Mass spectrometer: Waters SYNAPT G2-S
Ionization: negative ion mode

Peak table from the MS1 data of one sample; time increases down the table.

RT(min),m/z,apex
9.09,371.132,1.6e2
9.09,144.922,1.3e2
9.09,827.564,1.3e2
9.09,161.045,8.9e1
9.10,297.244,7.5e2
9.10,791.382,3.5e2
9.10,325.239,1.7e2
9.10,850.558,6.7e1
9.12,302.160,1.8e2
9.14,124.051,1.8e2
9.15,347.185,2.8e2
9.15,792.386,1.8e2
9.18,323.258,2.6e2
9.18,325.188,2.3e2
9.18,205.013,2.3e2
9.18,103.014,2.1e2
9.18,141.923,1.8e2
9.18,508.274,1.2e2
9.20,361.200,4.2e2
9.20,134.035,1.8e2
9.20,116.025,1.8e2
9.20,209.030,9.5e1
9.22,325.184,3.3e2
9.22,529.063,1.7e2
9.22,422.983,1.0e2
9.23,299.261,3.8e2
9.23,429.286,3.8e2
9.25,826.564,4.6e2
9.25,379.269,1.7e2
9.27,378.143,7.6e2
9.27,359.187,2.4e2
9.27,245.012,1.5e2
9.30,834.568,1.1e2
9.30,186.114,1.1e2
9.32,178.051,3.9e2
9.32,827.569,1.9e2
9.32,433.184,1.8e2
9.34,189.039,5.8e2
9.37,151.012,3.4e2
9.37,429.159,2.0e2
9.37,256.847,1.7e2
9.37,204.981,1.2e2
9.37,193.086,1.1e2
9.38,118.925,3.6e2
9.38,427.180,3.6e2
9.38,130.041,3.5e2
9.38,171.958,2.5e2
9.40,112.985,3.4e2
9.40,165.979,3.1e2
9.40,437.329,2.2e2
9.40,196.984,9.6e1
9.42,334.175,4.8e2
9.42,325.132,4.7e2
9.42,361.201,3.3e2
9.42,551.248,3.0e2
9.42,197.950,1.9e2
9.42,344.154,1.7e2
9.42,182.046,1.1e2
9.43,131.036,3.6e2
9.43,507.275,3.3e2
9.43,158.047,2.5e2
9.43,174.077,1.3e2
9.43,159.066,1.3e2
9.45,595.286,2.2e2
9.45,269.046,2.0e2
9.45,265.146,1.9e2
9.45,172.063,1.8e2
9.45,432.198,1.4e2
9.47,377.274,4.2e2
9.47,554.383,4.1e2
9.47,187.098,3.2e2
9.47,371.129,3.0e2
9.47,293.181,2.4e2
9.47,145.051,2.2e2
9.47,526.036,1.5e2
9.47,285.245,1.5e2
9.49,299.259,4.6e2
9.49,122.035,1.8e2
9.49,117.020,1.8e2
9.49,253.004,1.6e2
9.50,772.529,2.2e2
9.50,184.063,1.6e2
9.52,117.928,5.8e2
9.52,416.975,1.9e2
9.52,339.200,1.6e2
9.52,148.052,1.6e2
9.52,378.276,1.5e2
9.52,141.941,1.0e2
9.52,195.040,9.1e1
9.55,351.148,1.1e3
9.55,321.205,7.3e2
9.55,379.269,2.2e2
9.55,381.138,2.1e2
9.57,394.994,2.7e2
9.57,228.979,2.7e2
9.57,409.236,2.5e2
9.58,351.218,6.6e2
9.58,194.906,3.7e2
9.58,325.186,2.1e2
9.58,433.187,2.1e2
9.58,158.082,1.3e2
9.60,274.885,2.0e2
9.60,339.164,1.2e2
9.62,134.894,5.3e2
9.62,248.960,2.1e2
9.62,174.887,1.3e2
9.63,498.932,3.2e2
9.63,297.245,2.6e2
9.63,333.005,1.1e2
9.65,433.334,5.7e2
9.65,153.019,3.9e2
9.65,384.191,1.6e2
9.65,184.950,1.3e2
9.67,369.145,5.0e2
9.67,578.985,1.2e2
9.67,385.118,1.2e2
9.69,205.013,1.9e2
9.69,194.974,1.0e2
9.70,279.233,1.7e3
9.70,380.162,9.6e2
9.70,267.233,7.9e2
9.70,525.035,5.4e2
9.70,457.319,4.3e2
9.70,585.364,4.1e2
9.70,265.110,2.0e2
9.70,193.088,1.7e2
9.70,218.984,1.7e2
9.70,316.947,1.4e2
9.70,239.837,9.2e1
9.73,112.985,2.7e2
9.73,547.016,2.2e2
9.73,251.995,1.3e2
9.75,368.159,8.5e2
9.75,826.563,2.7e2
9.75,128.928,2.0e2
9.75,383.314,1.5e2
9.75,244.975,1.4e2
9.75,823.575,1.2e2
9.75,138.946,1.0e2
9.77,369.139,1.8e2
9.77,206.896,1.4e2
9.77,339.199,1.2e2
9.78,309.172,9.5e1
9.80,435.208,2.2e2
9.80,422.985,2.0e2
9.80,191.019,1.3e2
9.82,379.269,2.1e2
9.82,259.995,1.2e2
9.83,431.193,5.1e2
9.83,189.039,4.9e2
9.83,206.968,1.5e2
9.83,167.035,1.0e2
9.85,473.182,4.7e2
9.85,384.194,3.6e2
9.85,571.291,2.7e2
9.85,214.859,1.7e2
9.85,148.062,1.2e2
9.85,530.068,1.1e2
9.87,485.349,5.8e2
9.87,256.845,2.6e2
9.87,172.062,2.0e2
9.87,489.158,1.9e2
9.87,157.012,1.4e2
9.89,860.585,4.7e2
9.89,541.030,1.8e2
9.89,321.211,1.3e2
9.91,451.201,1.7e3
9.91,197.950,2.4e2
9.91,772.533,1.6e2
9.91,378.276,1.2e2
9.93,860.579,4.2e2
9.93,159.066,2.2e2
9.93,132.056,1.8e2
9.93,118.040,1.4e2
9.93,822.569,1.4e2
9.95,353.163,1.8e3
9.95,383.153,4.2e2
9.95,437.221,3.0e2
9.95,302.159,2.6e2
9.95,218.998,1.8e2
9.95,134.061,1.0e2
9.95,341.183,1.0e2
9.97,147.067,4.6e2
9.97,118.925,3.4e2
9.97,547.019,2.0e2
9.97,349.002,1.4e2
9.97,272.819,8.4e1
9.98,499.366,3.8e2
9.98,149.994,1.8e2
9.98,254.808,1.2e2
9.98,296.946,9.7e1
9.98,173.056,8.7e1
10.00,379.179,1.1e3
10.00,339.197,2.1e2
10.00,438.954,1.9e2
10.00,204.981,1.6e2
10.00,184.063,1.3e2
10.00,146.047,1.3e2
10.00,193.088,1.1e2
10.02,285.117,4.6e2
10.02,135.895,2.6e2
10.02,206.897,1.4e2
10.02,158.081,9.7e1
10.03,325.183,1.8e2
10.03,300.811,1.0e2
10.05,216.853,1.0e3
10.05,138.945,2.1e2
10.07,184.950,2.3e2
10.07,244.976,1.9e2
10.07,248.973,1.8e2
10.07,136.051,1.7e2
10.07,145.926,1.7e2
10.07,209.080,1.6e2
10.07,349.003,1.5e2
10.07,562.992,1.1e2
10.07,257.847,8.3e1
10.10,353.145,3.1e2
10.10,529.069,2.5e2
10.10,180.973,1.6e2
10.10,124.051,1.4e2
10.11,141.924,2.7e2
10.11,320.935,1.9e2
10.13,238.835,6.2e2
10.13,453.392,2.8e2
10.13,228.977,1.7e2
10.13,409.237,1.4e2
10.13,284.842,1.3e2
10.15,407.189,7.6e2
10.15,595.289,3.2e2
10.15,435.206,3.0e2
10.15,172.063,2.8e2
10.15,100.925,1.1e2
10.17,217.854,2.4e2
10.17,321.210,1.3e2
10.17,274.884,1.2e2
10.18,863.593,2.6e2
10.18,263.059,2.2e2
10.18,165.935,1.9e2
10.18,272.821,1.5e2
10.20,180.955,2.8e2
10.22,134.894,1.3e3
10.22,338.762,1.7e2
10.22,205.013,1.5e2
10.23,191.950,8.1e2
10.23,199.851,3.8e2
10.23,166.955,2.1e2
10.23,151.931,1.8e2
10.23,239.836,1.8e2
10.23,214.860,1.7e2
10.23,667.520,1.7e2
10.23,159.068,1.6e2
10.23,596.292,1.4e2
10.23,248.959,1.2e2
10.23,233.976,1.1e2
10.25,369.174,1.8e3
10.25,200.859,9.2e2
10.25,125.928,4.4e2
10.25,222.841,3.3e2
10.25,259.993,2.1e2
10.25,184.948,1.6e2
10.28,437.222,4.0e2
10.28,168.989,3.6e2
10.28,164.939,1.8e2
10.28,422.985,1.6e2
10.28,170.046,1.5e2
10.28,152.940,9.1e1
10.28,184.062,8.3e1
10.30,669.459,6.8e2
10.30,130.041,4.4e2
10.30,395.189,4.0e2
10.30,529.064,3.2e2
10.30,228.980,2.9e2
10.30,168.002,2.9e2
10.30,198.864,1.7e2
10.30,117.019,1.7e2
10.30,145.923,1.7e2
10.30,772.530,1.2e2
10.31,296.948,2.0e2
10.31,379.158,1.6e2
10.31,121.051,1.4e2
10.31,202.856,1.4e2
10.33,205.966,1.4e3
10.33,100.933,1.0e3
10.33,200.498,1.4e2
10.33,383.174,1.1e2
10.33,876.622,9.9e1
10.35,937.510,3.0e2
10.35,218.987,2.5e2
10.35,437.215,2.2e2
10.35,380.899,1.2e2
10.37,136.891,6.0e2
10.37,206.966,3.8e2
10.37,802.577,2.2e2
10.37,875.600,2.1e2
10.37,218.999,2.0e2
10.37,254.809,1.5e2
10.37,274.884,1.2e2
10.38,283.112,3.6e2
10.38,201.859,3.3e2
10.38,325.185,2.0e2
10.38,251.131,1.8e2
10.38,128.928,1.7e2
10.38,219.981,1.1e2
10.40,144.923,6.8e2
10.40,109.933,3.9e2
10.40,141.940,3.6e2
10.40,232.977,3.6e2
10.40,557.008,2.6e2
10.40,826.559,2.5e2
10.40,972.557,2.1e2
10.40,218.995,1.6e2
10.40,246.992,1.6e2
10.40,930.589,1.3e2
10.42,317.176,1.0e3
10.42,178.956,2.1e2
10.42,595.295,2.1e2
10.42,198.078,1.2e2
10.42,382.173,1.2e2
10.43,187.097,3.4e2
10.43,937.519,3.0e2
10.43,173.083,1.3e2
10.43,354.177,1.2e2
10.46,863.601,8.7e2
10.46,904.570,6.5e2
10.46,909.515,4.3e2
10.46,384.188,2.2e2
10.46,101.933,2.1e2
10.46,230.996,1.9e2
10.46,327.127,1.9e2
10.46,351.004,1.7e2
10.46,251.135,1.6e2
10.46,908.527,1.6e2
10.46,906.578,1.3e2
10.46,409.234,1.2e2
10.46,100.925,9.7e1
10.48,920.543,3.2e2
10.48,942.597,1.5e2
10.48,860.599,1.3e2
10.48,930.573,9.0e1
10.50,875.610,4.6e2
10.50,158.047,4.1e2
10.50,114.934,2.2e2
10.50,415.223,2.0e2
10.50,120.020,1.8e2
10.51,853.570,3.0e2
10.51,910.518,2.0e2
10.51,773.533,1.9e2
10.51,160.039,1.5e2
10.51,931.591,1.4e2
10.51,962.522,1.2e2
10.51,876.590,1.0e2
10.51,322.047,9.0e1
10.53,862.598,1.4e3
10.53,467.284,3.8e2
10.55,908.512,5.5e2
10.55,936.505,5.3e2
10.55,157.053,3.3e2
10.55,143.036,3.3e2
10.55,369.301,2.7e2
10.55,900.623,1.9e2
10.55,165.934,1.7e2
10.55,325.183,1.6e2
10.55,209.081,1.6e2
10.55,943.599,1.1e2
10.55,803.575,1.1e2
10.57,776.560,1.5e3
10.57,876.616,2.4e2
10.57,861.583,1.1e2
10.57,367.157,1.1e2
10.58,874.609,9.3e2
10.58,353.142,3.6e2
10.58,228.979,2.1e2
10.60,409.312,1.0e3
10.60,381.194,9.4e2
10.60,423.984,8.0e1
10.62,921.544,2.2e2
10.65,409.205,5.7e2
10.65,778.565,2.7e2
10.65,248.960,2.4e2
10.65,212.986,2.0e2
10.65,117.019,1.9e2
10.65,988.532,1.8e2
10.65,235.101,1.2e2
10.65,144.044,1.2e2
10.65,251.995,1.2e2
10.65,170.938,8.9e1
10.66,904.557,4.3e2
10.66,200.993,2.9e2
10.66,828.552,1.2e2
10.68,875.620,3.8e2
10.68,839.591,3.3e2
10.68,101.933,1.6e2
10.68,297.154,1.3e2
10.70,309.101,5.3e2
10.70,179.035,1.5e2
10.70,571.288,1.3e2
10.70,973.554,1.3e2
10.70,827.554,1.2e2
10.71,905.572,4.6e2
10.71,180.956,2.4e2
